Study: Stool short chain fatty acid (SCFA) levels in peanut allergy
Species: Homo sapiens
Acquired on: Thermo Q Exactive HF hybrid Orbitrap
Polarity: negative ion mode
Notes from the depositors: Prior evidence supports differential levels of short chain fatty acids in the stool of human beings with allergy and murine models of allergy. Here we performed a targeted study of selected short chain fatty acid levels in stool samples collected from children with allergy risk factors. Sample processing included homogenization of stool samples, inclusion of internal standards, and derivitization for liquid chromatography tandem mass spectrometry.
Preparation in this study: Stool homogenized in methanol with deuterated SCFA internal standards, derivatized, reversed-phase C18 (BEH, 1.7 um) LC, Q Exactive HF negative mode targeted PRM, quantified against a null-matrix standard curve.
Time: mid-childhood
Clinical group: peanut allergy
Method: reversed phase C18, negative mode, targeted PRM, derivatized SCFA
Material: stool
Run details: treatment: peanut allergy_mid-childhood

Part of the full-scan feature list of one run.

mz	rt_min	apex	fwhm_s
312.0846	7.31	9.3e3	3
231.0089	7.31	6.6e3	23
339.0093	7.31	5.7e3	8
272.8995	7.32	1.0e4	53
190.9933	7.32	8.1e3	3
287.0166	7.32	7.0e3	15
337.8897	7.32	6.0e3	37
296.0214	7.32	2.3e4	2
235.8631	7.32	1.6e4	1
259.8167	7.32	1.6e4	64
291.8657	7.32	6.3e3	23
298.0186	7.32	6.1e3	2
203.1480	7.33	1.6e4	3
170.9870	7.33	1.0e4	12
252.9945	7.34	6.5e3	31
167.0709	7.34	6.2e3	4
180.8126	7.34	5.8e3	7
327.8600	7.34	5.8e3	31
254.8926	7.34	5.7e3	14
222.9111	7.34	8.2e3	63
420.2153	7.34	7.6e3	2
170.8704	7.34	5.4e3	4
158.0817	7.35	5.2e3	7
365.1725	7.35	7.9e3	3
237.9078	7.35	5.3e3	5
246.9367	7.36	6.5e3	10
170.9870	7.37	1.3e4	21
287.9133	7.37	6.6e3	13
289.9375	7.37	6.6e3	11
359.1410	7.37	1.8e4	4
333.8990	7.37	8.0e3	63
393.0362	7.37	5.8e3	1
165.8938	7.38	1.4e4	64
227.0113	7.38	7.3e3	42
395.0352	7.38	6.6e3	8
226.8992	7.38	6.5e3	14
373.0114	7.38	6.2e3	8
181.0114	7.38	5.5e3	7
332.1219	7.39	2.1e4	4
364.1329	7.39	6.5e3	2
181.9373	7.39	6.3e3	4
291.8657	7.39	5.9e3	18
334.1189	7.39	6.3e3	3
233.0683	7.40	6.3e3	2
317.1513	7.40	7.3e3	2
233.0046	7.40	6.2e3	6
214.0486	7.40	5.8e3	29
247.9241	7.41	1.4e4	56
340.0228	7.41	1.2e4	3
195.9244	7.41	5.8e3	3
207.0510	7.42	8.6e3	61
235.8642	7.42	7.6e3	4
184.8969	7.42	5.9e3	7
329.1030	7.42	5.7e3	2
235.9905	7.42	1.7e4	12
273.9240	7.42	5.9e3	10
307.8567	7.42	5.4e3	1
166.9263	7.43	1.3e4	14
207.9841	7.43	7.6e3	14
253.0510	7.43	7.5e3	3
164.0348	7.43	6.5e3	30
375.8787	7.43	1.0e4	66
304.9180	7.43	9.1e3	14
256.8468	7.43	7.0e3	19
346.1244	7.44	1.9e4	2
190.9933	7.44	7.2e3	5
372.9026	7.44	5.6e3	2
166.0140	7.45	1.5e4	11
369.9066	7.45	5.4e3	2
184.9182	7.45	7.1e3	25
321.9044	7.45	7.0e3	26
295.8823	7.45	6.7e3	30
237.8978	7.45	6.0e3	34
201.0179	7.45	5.4e3	3
242.8750	7.45	5.5e3	6
329.0074	7.45	5.4e3	5
202.9936	7.45	5.3e3	10
325.0983	7.46	1.5e4	3
210.0519	7.46	1.4e4	3
257.9194	7.46	6.4e3	40
299.0271	7.46	1.5e4	3
222.9837	7.46	6.1e3	7
317.0377	7.46	5.7e3	1
363.0434	7.47	1.2e4	2
178.0254	7.47	5.7e3	2
158.0816	7.47	5.5e3	11
190.9934	7.48	8.4e3	4
185.0275	7.48	5.7e3	26
235.1205	7.48	5.5e3	2
209.9189	7.49	8.1e3	64
287.9133	7.50	5.7e3	9
285.0373	7.50	5.3e3	4
259.8565	7.50	5.9e3	20
235.8617	7.52	1.8e4	20
179.0345	7.52	1.4e4	31
286.0839	7.52	1.4e4	3
431.0170	7.52	5.4e3	4
202.9972	7.52	5.3e3	7
355.8628	7.52	5.3e3	2
236.9994	7.52	1.2e4	65
246.9367	7.52	6.4e3	3
289.9374	7.52	6.0e3	24
230.0243	7.53	6.3e3	2
305.9184	7.53	6.2e3	30
348.9911	7.53	1.0e4	2
159.0657	7.53	5.4e3	12
155.0119	7.54	5.9e3	30
202.9183	7.54	5.5e3	12
190.9933	7.54	1.1e4	2
207.0050	7.54	8.4e3	64
226.9008	7.55	8.2e3	14
286.9129	7.55	8.1e3	64
233.0047	7.55	7.3e3	12
160.9822	7.55	5.6e3	4
262.9765	7.55	1.8e4	23
218.9825	7.55	5.2e3	15
208.0362	7.56	1.6e4	3
194.9056	7.56	8.8e3	55
439.1020	7.56	7.2e3	2
330.8999	7.57	8.9e3	64
364.1889	7.58	8.6e3	3
332.9227	7.58	6.4e3	36
298.8880	7.58	6.0e3	12
362.0938	7.58	1.1e4	3
396.1322	7.58	7.6e3	2
376.1685	7.59	7.4e3	2
345.0386	7.59	5.9e3	12
190.9934	7.60	9.1e3	4
419.0968	7.60	7.1e3	2
153.0162	7.60	5.3e3	6
326.9893	7.60	5.8e3	11
168.9805	7.60	5.6e3	22
166.9263	7.61	1.3e4	15
384.9951	7.61	5.6e3	7
180.8124	7.61	6.2e3	5
240.0451	7.62	1.0e4	2
219.8455	7.62	9.2e3	64
156.9152	7.62	5.2e3	2
154.0139	7.63	7.6e3	54
329.0073	7.63	7.0e3	18
373.0114	7.63	6.8e3	19
226.8990	7.63	8.2e3	5
173.8287	7.63	2.7e4	63
177.8651	7.63	5.5e3	5
267.8875	7.63	5.5e3	2
436.8782	7.64	6.9e3	24
211.8308	7.64	6.1e3	5
159.0656	7.64	6.1e3	3
207.9848	7.64	7.3e3	10
323.9100	7.64	5.6e3	5
235.9913	7.65	1.7e4	11
195.0248	7.65	7.6e3	59
354.0587	7.65	1.3e4	3
395.0356	7.65	6.0e3	21
155.8650	7.66	5.2e3	22
190.9934	7.67	9.2e3	11
211.9925	7.67	6.0e3	14
256.8468	7.67	5.6e3	3
174.9974	7.68	8.5e3	13
370.8873	7.68	6.9e3	33
353.0251	7.69	5.5e3	13
265.0311	7.69	6.2e3	37
240.9111	7.69	5.6e3	6
301.0487	7.69	5.3e3	4
189.1129	7.70	2.2e4	26
212.9108	7.70	5.3e3	14
235.8625	7.70	1.7e4	10
174.9150	7.70	8.7e3	11
288.9371	7.70	6.3e3	23
307.8567	7.70	5.9e3	2
195.9244	7.70	5.5e3	5
314.8747	7.71	5.9e3	13
202.9182	7.72	6.1e3	9
160.9349	7.72	1.7e4	66
288.0446	7.72	1.4e4	3
277.0160	7.72	1.0e4	3
266.0789	7.72	7.2e3	5
264.9948	7.72	6.0e3	3
237.8978	7.72	6.0e3	9
242.0387	7.73	8.5e3	3
243.0359	7.73	8.1e3	2
224.0281	7.73	6.0e3	2
375.9336	7.73	5.7e3	2
164.9283	7.73	9.6e3	4
376.1635	7.73	8.9e3	2
181.0114	7.73	6.7e3	23
214.0486	7.73	6.2e3	14
213.8731	7.73	5.6e3	2
153.0162	7.73	5.4e3	4
211.8308	7.74	5.5e3	8
256.8468	7.74	6.1e3	2
201.0543	7.74	5.3e3	3
184.9182	7.75	6.5e3	16
180.8125	7.75	6.0e3	9
291.8657	7.75	5.3e3	4
170.9870	7.75	1.2e4	10
313.0124	7.75	6.7e3	39
159.0657	7.75	6.6e3	4
259.0212	7.75	5.7e3	5
254.8925	7.75	5.6e3	8
162.9982	7.76	6.0e3	11
193.0504	7.76	1.1e4	4
309.8707	7.76	6.7e3	16
331.0031	7.76	6.7e3	19
260.0049	7.76	5.7e3	12
321.9123	7.76	5.5e3	5
339.9092	7.77	7.0e3	12
235.9913	7.77	1.7e4	10
315.8339	7.77	1.1e4	65
355.8626	7.77	5.4e3	3
488.8298	7.77	5.3e3	4
226.9008	7.77	9.2e3	11
207.9850	7.77	7.1e3	20
231.0089	7.77	6.1e3	11
436.8781	7.78	5.4e3	8
185.9685	7.78	8.1e3	3
266.9255	7.78	6.3e3	3
315.0080	7.78	6.3e3	2
355.0045	7.78	5.7e3	4
207.0085	7.78	5.5e3	4
301.0322	7.78	5.4e3	21
213.0155	7.79	2.4e4	43
184.8970	7.79	7.6e3	3
295.8823	7.79	6.0e3	8
186.9821	7.79	5.3e3	3
284.0717	7.80	2.1e4	3
273.0009	7.80	5.2e3	3
302.1827	7.81	5.8e3	2
300.9922	7.81	5.7e3	6
213.8731	7.81	5.5e3	9
185.0274	7.81	5.5e3	2
265.0113	7.82	7.6e3	19
183.0071	7.82	5.8e3	3
229.9374	7.82	5.7e3	17
195.9244	7.82	5.7e3	3
323.9099	7.82	5.4e3	8
171.1022	7.83	2.3e4	27
326.9892	7.83	7.3e3	19
314.8514	7.83	5.4e3	5
194.8555	7.83	5.3e3	3
315.0078	7.83	5.5e3	6
265.0310	7.84	5.5e3	9
215.0136	7.84	5.4e3	11
190.9934	7.84	1.0e4	4
153.0162	7.84	5.9e3	5
158.0816	7.84	5.7e3	5
202.1165	7.85	5.4e3	5
179.0709	7.85	6.1e3	18
321.1210	7.86	1.2e4	2
308.1450	7.86	1.0e4	2
168.9233	7.86	5.3e3	8
235.8622	7.86	1.7e4	11
329.9558	7.86	7.8e3	11
387.0109	7.86	6.1e3	4
211.8307	7.86	5.7e3	3
172.9292	7.86	5.4e3	2
313.0989	7.87	8.4e3	3
286.0798	7.87	7.4e3	3
424.8192	7.87	6.5e3	62
170.9868	7.88	1.3e4	4
294.9824	7.88	1.3e4	18
190.9933	7.88	9.4e3	3
373.0112	7.88	7.1e3	13
287.0890	7.88	5.6e3	6
314.8746	7.88	5.6e3	2
297.0007	7.88	5.3e3	3
222.8993	7.88	5.9e3	26
174.9973	7.89	7.6e3	9
226.9006	7.90	8.1e3	11
322.9984	7.90	7.1e3	4
311.0167	7.90	6.1e3	9
287.9132	7.90	5.4e3	6
318.8756	7.91	6.3e3	9
395.0356	7.91	5.9e3	9
218.9634	7.91	5.9e3	10
365.0249	7.91	5.7e3	4
185.0028	7.91	5.4e3	3
305.0072	7.91	7.0e3	15
321.0670	7.92	1.6e4	3
168.0297	7.92	1.3e4	26
338.0097	7.92	5.9e3	3
237.8977	7.92	5.6e3	3
331.9528	7.92	5.3e3	6
175.9929	7.92	2.1e4	4
252.0129	7.92	1.1e4	4
256.9858	7.92	9.0e3	14
328.9484	7.92	7.8e3	3
387.0105	7.92	5.6e3	2
206.0070	7.93	1.4e4	4
201.0152	7.93	1.3e4	3
190.9933	7.93	1.2e4	2
184.8950	7.93	7.6e3	64
237.9450	7.93	7.6e3	3
242.0340	7.93	7.0e3	2
175.0183	7.93	6.9e3	9
254.8925	7.93	6.5e3	6
252.9945	7.93	6.1e3	6
229.0106	7.93	1.8e4	25
201.9060	7.93	1.5e4	66
223.0917	7.93	1.2e4	3
310.8877	7.93	9.1e3	3
364.8785	7.93	6.2e3	9
332.0896	7.93	5.9e3	3
286.0839	7.94	1.5e4	3
308.8906	7.94	1.4e4	4
399.9208	7.94	5.9e3	3
429.8606	7.94	5.4e3	4
291.8843	7.94	5.4e3	2
352.9885	7.94	5.4e3	2
266.9483	7.94	1.1e4	3
273.0009	7.94	5.7e3	9
219.0451	7.95	8.9e3	35
358.9957	7.95	8.1e3	40
277.9955	7.95	6.7e3	42
305.9184	7.95	5.3e3	7
220.0728	7.95	2.7e4	3
170.9868	7.95	1.2e4	4
311.1694	7.95	1.1e4	27
266.1152	7.95	9.3e3	2
323.9099	7.95	5.5e3	2
230.9001	7.95	5.2e3	3
190.9931	7.96	9.9e3	2
318.8756	7.96	6.4e3	3
199.0974	7.96	6.3e3	7
335.0144	7.96	6.1e3	6
224.9957	7.96	1.2e4	16
218.9885	7.96	1.1e4	1
225.0157	7.96	7.6e3	18
168.9805	7.96	6.5e3	10
259.8565	7.96	6.3e3	12
177.0400	7.96	6.1e3	8
295.8823	7.96	6.1e3	1
196.9217	7.97	1.6e4	68
207.0249	7.97	6.6e3	6
311.0167	7.97	5.5e3	2
329.0073	7.97	5.3e3	4
321.9122	7.98	6.1e3	2
218.9885	7.98	1.1e4	2
226.9007	7.98	5.8e3	2
213.8731	7.98	5.2e3	2
218.9635	7.98	5.2e3	2
288.9921	7.98	1.0e4	24
269.0260	7.99	6.0e3	4
254.8925	7.99	5.2e3	2
371.0156	7.99	6.6e3	2
265.0310	7.99	6.1e3	2
449.0079	7.99	5.4e3	3
442.8950	8.00	1.0e4	37
230.7664	8.00	2.5e4	3
234.7616	8.00	2.2e4	4
350.8591	8.00	1.2e4	13
199.0022	8.00	1.0e4	8
433.8723	8.00	8.6e3	62
391.0023	8.00	6.4e3	10
357.0001	8.00	6.4e3	2
185.0028	8.00	6.3e3	3
379.1983	8.00	5.8e3	2
237.0356	8.01	1.5e4	19
248.9994	8.01	9.4e3	16
417.0015	8.01	9.4e3	12
212.9109	8.01	7.4e3	5
202.9936	8.01	6.9e3	22
165.0188	8.02	1.3e4	18
339.0090	8.02	1.2e4	5
369.0198	8.02	7.1e3	3
235.9914	8.02	1.8e4	11
283.0016	8.02	1.7e4	18
334.0258	8.03	2.4e4	4
305.0341	8.04	2.1e4	4
289.1004	8.04	2.1e4	4
263.1577	8.05	2.7e4	3
349.0136	8.05	2.4e4	3
215.1289	8.05	2.3e4	12
335.0341	8.05	1.9e4	5
325.0327	8.05	1.8e4	2
187.0184	8.05	1.8e4	6
299.0164	8.05	1.6e4	5
240.9290	8.06	2.7e4	5
263.0062	8.06	2.2e4	4
198.9225	8.06	2.2e4	5
267.0103	8.06	1.9e4	14
163.9407	8.06	1.7e4	6
220.9132	8.07	2.5e4	6
351.0091	8.07	2.4e4	7
187.0384	8.07	1.9e4	3
308.9170	8.07	1.6e4	2
218.9887	8.08	1.5e4	2
330.8998	8.08	1.3e4	2
187.9415	8.08	9.1e3	2
171.8306	8.09	2.0e4	3
156.8942	8.09	1.4e4	4
439.8894	8.09	1.1e4	4
361.8730	8.09	1.6e4	3
301.9188	8.09	1.3e4	3
223.0006	8.09	1.2e4	3
195.0044	8.09	9.5e3	4
202.9936	8.09	9.1e3	3
297.0372	8.09	8.0e3	3
238.9951	8.10	1.9e4	3
195.8107	8.10	1.9e4	5
